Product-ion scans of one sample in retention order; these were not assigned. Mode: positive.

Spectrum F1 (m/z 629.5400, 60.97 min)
- major: 341.292 342.282
- moderate: 343.289 345.259
- minor: 267.226 271.229 289.215 611.581

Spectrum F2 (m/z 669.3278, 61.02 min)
- major: 650.708 651.690
- moderate: 652.340
- minor: 295.255

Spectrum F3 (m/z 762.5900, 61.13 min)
- major: 184.021 577.551
- moderate: 185.001 621.638
- minor: 186.007

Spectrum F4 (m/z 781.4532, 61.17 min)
- major: 389.385 407.372 764.314
- moderate: 339.969
- minor: 656.718

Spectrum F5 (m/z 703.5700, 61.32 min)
- major: 184.008
- moderate: 364.239 365.237 685.624

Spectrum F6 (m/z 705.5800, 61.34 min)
- major: 184.016
- moderate: 579.432 687.665

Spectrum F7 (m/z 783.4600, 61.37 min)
- major: 184.017 723.515 724.535
- moderate: 407.417 409.409 599.510 600.510 766.243
- minor: 185.016 389.434 391.450 408.436 642.602

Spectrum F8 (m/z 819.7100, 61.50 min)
- major: 184.018 445.471 463.463
- moderate: 185.010 321.992 801.890 802.563
- minor: 634.641 678.676 800.817

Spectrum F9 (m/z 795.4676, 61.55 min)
- major: 183.988 403.393 421.399
- moderate: 339.912 654.543 735.545 778.458
- minor: 184.993 614.620 653.555 670.741 736.549 777.796

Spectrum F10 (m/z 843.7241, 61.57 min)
- major: 183.983 681.743
- moderate: 680.708 825.723
- minor: 459.206 505.219 719.707

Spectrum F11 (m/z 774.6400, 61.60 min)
- major: 184.020
- moderate: 390.262 633.645 731.527
- minor: 184.851 385.263 756.597

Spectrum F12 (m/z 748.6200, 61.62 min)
- major: 184.008 364.258 385.249
- moderate: 607.585 730.552
- minor: 185.006 390.271 563.617 705.536

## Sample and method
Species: Homo sapiens
Acquired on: LTQ Orbitrap Velos
Preparation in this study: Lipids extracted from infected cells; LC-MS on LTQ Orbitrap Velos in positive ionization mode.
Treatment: icSARS-CoV infection
Method: lipidomics, positive ionization, LTQ Orbitrap Velos
Time: 24 h post-infection
Dose: MOI 5
Material: cells
Strain: 2B4
Study: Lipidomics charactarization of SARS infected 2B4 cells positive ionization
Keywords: proteomics
